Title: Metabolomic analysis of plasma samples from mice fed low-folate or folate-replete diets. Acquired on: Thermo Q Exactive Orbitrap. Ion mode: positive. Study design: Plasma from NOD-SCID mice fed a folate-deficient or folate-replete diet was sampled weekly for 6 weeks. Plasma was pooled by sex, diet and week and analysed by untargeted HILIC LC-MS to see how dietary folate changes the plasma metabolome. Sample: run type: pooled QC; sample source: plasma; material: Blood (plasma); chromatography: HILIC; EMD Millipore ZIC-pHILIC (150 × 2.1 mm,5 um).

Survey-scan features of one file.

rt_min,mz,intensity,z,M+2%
1.89,281.175,4.1e5,-,-
1.89,149.133,3.4e5,-,-
1.91,158.154,8.1e5,-,-
1.91,496.053,7.5e5,-,-
1.91,124.083,6.7e5,-,-
1.91,276.232,6.6e5,-,-
1.91,308.222,6.5e5,-,-
1.91,584.356,6.0e5,-,-
1.91,214.180,5.9e5,-,-
1.91,92.732,5.7e5,-,-
1.91,814.686,5.5e5,-,-
1.91,483.363,5.1e5,-,-
1.91,99.080,3.4e5,-,-
1.91,87.623,3.3e5,-,-
1.93,252.232,1.2e6,-,-
1.93,312.253,1.1e6,-,-
1.93,255.159,9.4e5,-,-
1.93,608.385,7.6e5,-,-
1.93,992.674,7.0e5,-,-
1.93,328.248,7.0e5,-,-
1.93,297.261,6.3e5,-,-
1.93,536.371,5.1e5,-,-
1.93,181.086,4.7e5,-,-
1.93,433.331,4.7e5,-,-
1.93,197.154,4.1e5,-,-
1.95,254.211,1.1e6,-,-
1.95,506.360,9.4e5,-,-
1.95,163.133,8.6e5,-,-
1.95,222.086,6.7e5,-,-
1.95,652.411,6.3e5,-,-
1.95,268.227,5.4e5,-,-
1.95,123.080,4.7e5,-,-
1.95,520.033,4.3e5,-,-
1.95,252.078,4.3e5,-,-
1.95,195.138,3.7e5,-,-
1.95,316.211,2.9e5,-,-
1.97,272.222,6.5e5,-,-
1.97,342.227,6.3e5,-,-
1.97,496.637,5.9e5,-,-
1.97,520.659,4.9e5,-,-
1.97,115.075,4.1e5,-,-
1.97,427.361,3.9e5,-,-
1.97,113.060,3.7e5,-,-
1.97,169.122,3.0e5,-,-
1.97,130.587,2.8e5,-,-
1.99,483.328,8.2e5,-,-
1.99,372.310,7.6e5,-,-
1.99,310.237,7.1e5,-,-
1.99,479.296,7.1e5,-,-
1.99,330.264,6.3e5,-,-
1.99,221.154,4.9e5,-,-
1.99,115.054,4.8e5,-,-
1.99,226.144,4.4e5,-,-
1.99,151.112,4.4e5,-,-
1.99,242.211,2.9e5,-,-
2.01,496.630,7.1e5,-,-
2.01,186.149,6.2e5,-,-
2.01,265.180,6.1e5,-,-
2.01,540.366,6.0e5,-,-
2.01,104.107,5.6e5,-,-
2.01,118.065,5.1e5,-,-
2.01,241.093,3.7e5,-,-
2.01,574.317,3.7e5,-,-
2.01,604.354,3.1e5,-,-
2.03,235.090,1.2e6,-,-
2.03,216.196,9.8e5,-,-
2.03,239.097,9.7e5,-,-
2.03,480.344,6.9e5,-,-
2.03,166.144,6.4e5,-,-
2.03,240.196,5.8e5,-,-
2.03,344.279,5.2e5,-,-
2.03,238.004,4.6e5,-,-
2.03,233.102,4.2e5,-,-
2.04,179.128,8.6e5,-,-
2.04,368.279,5.7e5,-,-
2.04,415.254,5.4e5,-,-
2.04,237.170,4.9e5,-,-
2.04,224.065,4.6e5,-,-
2.04,183.102,3.8e5,-,-
2.04,371.326,3.2e5,-,-
2.06,163.148,8.6e5,-,-
2.06,189.047,6.4e5,-,-
2.06,257.095,5.3e5,-,-
2.06,323.206,5.3e5,-,-
2.06,87.063,5.2e5,-,-
2.06,124.112,3.8e5,-,-
2.08,208.170,1.2e6,-,-
2.08,222.068,1.1e6,-,-
2.08,206.073,8.4e5,-,-
2.08,166.042,6.4e5,-,-
2.08,211.144,5.9e5,-,-
2.08,237.106,5.8e5,-,-
2.08,181.159,5.7e5,-,-
2.08,238.000,4.1e5,-,-
2.08,165.028,3.0e5,-,-
2.10,200.128,1.1e6,-,-
2.10,126.019,1.0e6,-,-
2.10,467.267,9.5e5,-,-
2.10,165.010,6.0e5,-,-
2.10,245.175,5.6e5,-,-
2.10,240.232,5.2e5,-,-
2.10,116.062,4.5e5,-,-
2.10,348.274,3.8e5,-,-
2.10,128.062,3.5e5,-,-
2.10,131.086,3.2e5,-,-
2.10,503.297,3.1e5,-,-
2.12,311.222,1.0e6,-,-
2.12,157.084,7.6e5,-,-
2.12,163.031,7.2e5,-,-
2.12,593.333,4.8e5,-,-
2.12,342.263,3.6e5,-,-
2.14,83.060,8.3e5,-,-
2.14,107.070,7.3e5,-,-
2.14,277.181,6.6e5,-,-
2.14,240.106,6.1e5,-,-
2.14,316.248,5.4e5,-,-
2.14,815.633,4.2e5,-,-
2.16,91.075,1.1e6,-,-
2.16,224.079,7.7e5,-,-
2.16,251.085,7.6e5,-,-
2.16,166.159,5.6e5,-,-
2.16,87.175,4.6e5,-,-
2.16,498.289,4.3e5,-,-
2.16,207.124,3.9e5,-,-
2.16,139.112,3.3e5,-,-
2.18,102.091,1.1e6,-,-
2.18,314.232,1.0e6,-,-
2.18,516.300,7.9e5,-,-
2.18,158.118,7.6e5,-,-
2.18,480.278,7.2e5,-,-
2.18,106.086,6.0e5,-,-
2.18,195.138,4.0e5,-,-
2.18,185.117,3.4e5,-,-
2.18,214.180,3.0e5,-,-
2.18,181.097,2.4e5,-,-
2.20,152.143,1.0e6,-,-
2.20,341.243,8.3e5,-,-
2.20,426.321,8.2e5,-,-
2.20,168.138,8.2e5,-,-
2.20,290.232,7.8e5,-,-
2.20,274.183,7.1e5,-,-
2.20,240.159,6.9e5,-,-
2.20,209.117,6.8e5,-,-
2.20,327.227,6.3e5,-,-
2.20,242.175,5.5e5,-,-
2.20,267.134,5.4e5,-,-
2.20,123.117,5.2e5,-,-
2.20,214.144,5.1e5,-,-
2.20,402.233,4.9e5,-,-
2.20,223.169,4.7e5,-,-
2.20,135.116,4.6e5,-,-
2.20,202.107,4.5e5,-,-
2.20,91.971,4.4e5,-,-
2.20,174.149,4.4e5,-,-
2.20,358.258,3.9e5,-,-
2.20,619.162,3.1e5,-,-
2.20,92.007,2.9e5,-,-
2.20,135.081,2.8e5,-,-
2.20,181.122,2.6e5,-,-
2.20,297.144,2.5e5,-,-
2.20,787.663,2.3e5,-,-
2.22,288.217,9.2e5,-,-
2.22,176.092,9.0e5,-,-
2.22,170.154,9.0e5,-,-
2.22,165.114,7.0e5,-,-
2.22,286.201,6.7e5,-,-
2.22,528.365,6.2e5,-,-
2.22,168.066,5.5e5,-,-
2.22,197.128,4.8e5,-,-
2.22,196.133,4.7e5,-,-
2.22,92.046,4.7e5,-,-
2.22,167.107,4.7e5,-,-
2.22,244.154,4.1e5,-,-
2.22,125.096,4.1e5,-,-
2.22,911.476,4.0e5,2,-
2.22,514.348,3.8e5,-,-
2.22,237.196,3.5e5,-,-
2.22,125.090,3.0e5,-,-
2.22,231.170,3.0e5,-,-
2.22,295.238,2.8e5,-,-
2.22,186.113,2.7e5,-,-
2.22,201.160,2.3e5,-,-
2.24,172.097,9.0e5,-,-
2.24,836.076,8.9e5,-,-
2.24,200.092,8.2e5,-,-
2.24,189.113,6.4e5,-,-
2.24,91.971,3.9e5,-,-
2.24,590.322,3.7e5,-,-
2.24,358.207,2.6e5,-,-
2.26,160.133,4.6e5,-,-
2.26,828.549,2.2e5,-,-
2.26,746.568,1.8e5,-,-
2.28,208.097,7.8e5,-,-
2.28,212.149,6.0e5,-,-
2.28,176.128,5.7e5,-,-
2.28,194.085,5.1e5,-,-
2.28,457.173,2.1e5,-,-
2.30,835.744,1.1e6,-,-
2.30,242.094,2.6e5,-,-
2.30,598.317,2.3e5,-,-
2.30,217.105,1.6e5,-,-
2.32,120.081,1.2e6,-,-
2.32,166.086,6.5e5,-,-
2.32,142.123,5.3e5,-,-
2.32,281.222,4.1e5,-,-
2.32,184.060,2.4e5,-,-
2.32,840.733,2.4e5,-,-
2.32,370.354,2.1e5,-,-
2.32,146.060,1.9e5,-,-
2.32,106.065,1.7e5,-,-
2.32,338.342,1.5e5,-,-
2.32,131.086,1.2e5,-,-
2.33,835.073,1.0e6,-,-
2.33,205.042,8.8e5,-,-
2.33,223.052,7.0e5,-,-
2.33,279.134,6.9e5,-,-
2.33,138.128,4.2e5,-,-
2.33,195.113,4.0e5,-,-
2.33,209.073,4.0e5,-,-
2.33,842.736,3.1e5,-,-
2.33,179.044,3.1e5,-,-
2.33,332.331,2.5e5,-,-
2.33,142.078,2.0e5,-,-
2.33,121.101,2.0e5,-,-
2.33,153.028,1.8e5,-,-
2.35,119.086,1.6e5,-,-
2.35,190.086,1.3e5,-,-
2.37,177.047,7.9e5,-,-
2.37,174.113,6.6e5,-,-
2.37,207.039,1.8e5,-,-
2.37,123.055,1.6e5,-,-
2.37,124.112,1.4e5,-,-
2.37,222.109,1.3e5,-,-
2.39,197.054,5.9e5,-,-
2.39,202.144,5.9e5,-,-
2.39,151.031,4.5e5,-,-
2.39,212.085,3.5e5,-,-
2.39,162.091,2.7e5,-,-
2.39,873.771,1.7e5,-,-
2.39,89.729,1.3e5,-,-
2.41,251.150,4.9e5,-,-
2.41,187.144,4.6e5,-,-
2.41,212.087,3.6e5,-,-
2.41,271.238,2.6e5,-,-
2.41,87.175,2.5e5,-,-
2.41,212.176,1.8e5,-,-
2.41,254.076,1.7e5,-,-
2.41,90.177,1.6e5,-,-
2.41,126.066,1.5e5,-,-
2.41,135.081,1.5e5,-,-
2.41,172.153,1.4e5,-,-
2.41,602.348,1.4e5,-,-
2.41,227.139,1.3e5,-,-
2.41,188.128,1.3e5,-,-
2.41,768.552,1.2e5,-,-
2.41,193.159,1.1e5,-,-
2.43,260.186,1.1e6,1,-
2.43,128.107,5.0e5,-,-
2.43,129.091,1.3e5,-,-
2.43,166.053,1.3e5,-,-
2.45,233.149,1.9e5,-,-
2.45,165.102,1.5e5,-,-
2.45,222.053,1.4e5,-,-
2.45,149.060,1.4e5,-,-
2.45,785.648,1.2e5,-,-
2.45,208.154,1.1e5,-,-
2.47,173.081,3.9e5,-,-
2.47,124.043,2.5e5,-,-
2.47,212.081,1.8e5,-,-
2.47,198.053,1.6e5,-,-
2.47,191.169,9.7e4,-,-
2.49,134.027,4.0e5,-,-
2.49,267.207,2.1e5,-,-
2.49,122.060,1.1e5,-,-
2.51,181.026,8.2e5,-,-
2.51,176.038,6.6e5,-,-
2.51,84.508,3.9e5,-,-
2.51,87.063,1.7e5,-,-
2.51,89.842,8.7e4,-,-
2.53,169.097,9.8e5,-,-
2.53,146.118,3.2e5,-,-
2.53,384.221,2.0e5,-,-
2.53,243.134,1.3e5,-,-
2.53,123.964,9.3e4,-,-
2.55,138.091,1.0e6,-,-
2.55,252.079,4.6e5,-,-
2.55,86.096,2.0e5,-,-
2.55,911.478,1.3e5,-,-
2.55,746.604,1.2e5,-,-
2.55,91.075,1.1e5,-,-
2.55,173.117,1.1e5,-,-
2.57,176.071,2.0e5,-,-
2.57,898.783,1.9e5,-,-
2.57,144.102,1.6e5,-,-
2.57,88.022,1.2e5,-,-
2.59,168.123,1.1e6,-,-
2.59,76.039,7.3e5,-,-
2.59,369.351,5.9e5,-,-
2.59,152.071,2.2e5,-,-
2.59,87.063,1.6e5,-,-
2.59,112.076,1.6e5,-,-
2.61,251.037,3.4e5,-,-
2.61,896.768,1.4e5,-,-
2.61,126.091,1.3e5,-,-
2.61,141.091,1.2e5,-,-
2.61,447.347,1.2e5,-,-
2.61,198.185,1.1e5,-,-
2.63,255.065,4.7e5,-,-
2.63,116.016,1.9e5,-,-
2.63,249.185,1.4e5,-,-
2.63,172.153,1.4e5,-,-
2.63,585.270,1.1e5,-,-
2.63,246.134,9.8e4,-,-
2.65,566.322,1.5e5,-,-
2.65,388.254,1.5e5,-,-
2.65,864.575,1.4e5,-,-
2.65,184.069,1.2e5,-,-
2.65,766.572,1.2e5,-,-
2.65,150.121,1.1e5,-,-
2.67,100.076,6.6e5,-,-
2.67,156.102,3.3e5,-,-
2.67,139.075,1.4e5,-,-
2.67,815.694,1.3e5,-,-
2.67,132.066,1.2e5,-,-
2.67,190.098,1.2e5,-,-
2.69,254.194,3.3e5,-,-
2.69,173.129,2.4e5,-,-
2.69,137.096,2.3e5,-,-
2.69,135.107,2.0e5,-,-
2.69,166.123,1.8e5,-,-
2.69,227.184,1.7e5,-,-
2.69,143.082,1.5e5,-,-
2.71,91.054,4.7e5,-,-
2.71,206.139,3.3e5,-,-
2.71,89.618,1.8e5,-,-
2.71,905.593,1.7e5,-,-
2.71,785.648,1.5e5,-,-
2.71,175.148,1.3e5,-,-
2.73,132.102,5.9e5,-,-
2.73,154.123,3.0e5,-,-
2.73,202.103,2.6e5,-,-
2.73,88.039,1.8e5,-,-
2.73,131.090,1.5e5,-,-
2.73,211.108,1.4e5,-,-
2.73,796.524,9.2e4,-,-
2.75,202.169,7.4e5,-,-
2.75,238.063,3.4e5,-,-
2.75,203.177,2.7e5,-,-
2.75,877.802,2.1e5,-,-
2.75,850.781,1.3e5,-,-
2.75,218.111,1.1e5,-,-
2.75,133.101,1.1e5,-,-
2.75,229.119,9.5e4,-,-
2.77,619.162,1.6e5,-,-
2.77,87.063,1.3e5,-,-
2.77,746.568,1.2e5,-,-
2.77,129.066,1.1e5,-,-
2.77,279.206,1.1e5,-,-
2.77,304.300,1.0e5,-,-
2.79,202.173,9.4e5,-,-
2.79,245.095,5.9e5,1,-
2.79,202.257,4.3e5,-,-
2.79,202.166,2.8e5,-,-
2.79,187.097,1.8e5,-,-
2.79,131.070,1.8e5,-,-
2.79,193.159,1.0e5,-,-
2.79,106.086,1.0e5,-,-
2.81,226.069,8.2e5,-,-
2.81,251.103,5.6e5,-,-
2.81,257.149,4.3e5,-,-
2.81,85.065,4.0e5,-,-
2.81,127.039,2.7e5,-,-
2.81,836.544,1.7e5,-,-
2.81,189.149,1.7e5,-,-
2.81,165.091,1.5e5,-,-
2.81,90.177,1.3e5,-,-
2.81,922.783,1.0e5,-,-
2.83,158.045,1.2e6,-,-
2.83,162.076,1.1e6,-,-
2.83,102.091,9.1e5,-,-
2.83,116.071,7.1e5,-,-
2.83,175.087,3.4e5,-,-
2.83,256.074,3.2e5,-,-
2.83,902.813,1.9e5,-,-
2.83,246.187,1.9e5,-,-
2.83,298.097,1.2e5,-,-
2.83,227.139,9.3e4,-,-
2.85,160.097,4.3e5,-,-
2.85,123.117,2.5e5,-,-
2.85,208.155,2.5e5,-,-
2.85,146.060,1.6e5,-,-
2.85,123.092,1.3e5,-,-
2.85,899.787,1.3e5,-,-
2.85,105.954,1.2e5,-,-
2.85,338.341,1.1e5,-,-
2.87,202.170,1.1e6,-,-
2.87,203.178,4.1e5,-,-
2.87,212.084,3.6e5,-,-
2.87,173.117,1.6e5,-,-
2.87,173.137,1.5e5,-,-
